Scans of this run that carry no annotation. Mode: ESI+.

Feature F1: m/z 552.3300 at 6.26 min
104.1081	266
115.9606	43
125.0021	85
184.0741	716
185.0746	30
186.0804	30
213.1609	27
258.1141	38
297.1154	39
328.9440	24
421.7820	25
452.2438	151
526.4895	27
527.4932	32
534.3197	105
535.3210	50
550.3105	79
552.3292	999

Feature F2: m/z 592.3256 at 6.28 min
104.1086	999
133.0881	372
184.0747	911
195.0183	392
208.9762	480
290.8876	392
339.1829	353
356.0540	372
390.2263	401
422.1093	470
430.1131	568
431.1096	382
434.2118	450
474.9342	411
485.1292	460
499.2527	382
537.2111	353
590.3060	470

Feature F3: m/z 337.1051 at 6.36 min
131.0020	161
135.1164	123
157.0161	107
171.0474	136
189.0756	114
197.0847	123
204.1467	92
246.0406	126
260.9983	104
272.1125	142
287.0229	139
291.1066	114
294.1345	92
294.8462	89
296.8302	117
334.9988	95
335.1909	120
337.1028	999

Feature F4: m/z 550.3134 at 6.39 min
104.1076	279
184.0736	999
240.1017	34
258.1128	58
268.9762	48
330.7254	47
349.1938	35
377.0262	43
380.2448	34
419.7990	37
445.2025	62
505.2162	46
509.2301	51
527.5029	39
532.3054	65
532.6118	36
534.3306	40
550.3124	920

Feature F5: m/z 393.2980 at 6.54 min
112.9250	139
123.1089	136
139.0101	125
190.9906	136
207.1122	125
211.0086	121
237.0067	136
251.0756	132
275.0792	125
275.1567	128
288.0873	136
306.0300	136
328.8741	139
329.1832	196
337.2185	150
339.0150	161
365.0521	153
393.2986	999

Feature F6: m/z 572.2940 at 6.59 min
104.1087	395
113.0616	158
137.0690	182
184.0729	300
232.0591	154
254.9845	150
259.0418	158
279.9045	154
349.9117	217
370.9156	162
376.9842	150
389.2266	225
489.9547	178
513.2278	652
567.0464	225
570.2726	162
570.3998	182
572.2945	999

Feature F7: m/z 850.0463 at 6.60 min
80.9522	50
175.9918	94
184.0741	52
210.9169	66
245.9406	79
299.2187	55
369.0469	52
405.0557	56
408.8359	64
449.3831	56
451.7426	57
616.9879	52
655.9705	52
694.0123	64
808.0008	999
808.9801	90
809.0204	115
850.0413	154

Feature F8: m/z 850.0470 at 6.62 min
126.0304	46
183.9495	43
227.9242	47
236.9637	43
245.9379	120
291.2057	43
320.2860	44
331.8123	55
339.9297	54
433.9478	55
469.9573	68
563.9507	95
675.9688	52
693.9878	47
808.0032	999
808.9953	64
843.4506	56
850.0464	197

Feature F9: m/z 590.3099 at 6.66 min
97.0653	262
184.0741	982
217.0210	143
233.0683	136
247.9466	140
284.8991	177
313.9111	157
333.9375	133
374.4368	133
400.0980	167
412.1845	153
446.2289	150
493.1207	140
541.1253	314
549.0757	235
581.3077	188
587.0381	140
590.3074	999

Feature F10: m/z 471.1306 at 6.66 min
132.9575	144
159.0186	140
162.1377	129
184.9404	133
220.0899	125
265.0895	133
279.1216	133
311.1838	199
327.0058	133
328.0660	184
348.8770	133
371.2590	129
376.9420	181
402.1786	159
448.4866	151
451.0660	140
454.9069	140
471.1321	999

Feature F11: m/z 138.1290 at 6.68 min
82.0642	89
94.0255	120
96.0812	73
106.0761	102
110.1016	309
116.0223	31
121.1046	58
132.0428	131
138.1285	999

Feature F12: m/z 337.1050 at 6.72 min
116.0063	209
124.0833	142
151.1177	181
187.0236	159
203.0344	184
207.0440	166
225.1035	166
233.0368	145
233.9935	145
258.1501	174
268.9812	248
279.1699	213
289.9700	170
299.1991	149
313.2037	188
330.9595	174
335.1910	174
337.1043	999

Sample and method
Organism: Mus musculus
Acquired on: maXis 4G
Preparation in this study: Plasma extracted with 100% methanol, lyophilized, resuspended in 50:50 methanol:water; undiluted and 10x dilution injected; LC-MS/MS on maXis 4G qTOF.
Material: portal vein blood plasma
Setting: specific-pathogen-free
Dose: undiluted
Extract: methanol
Data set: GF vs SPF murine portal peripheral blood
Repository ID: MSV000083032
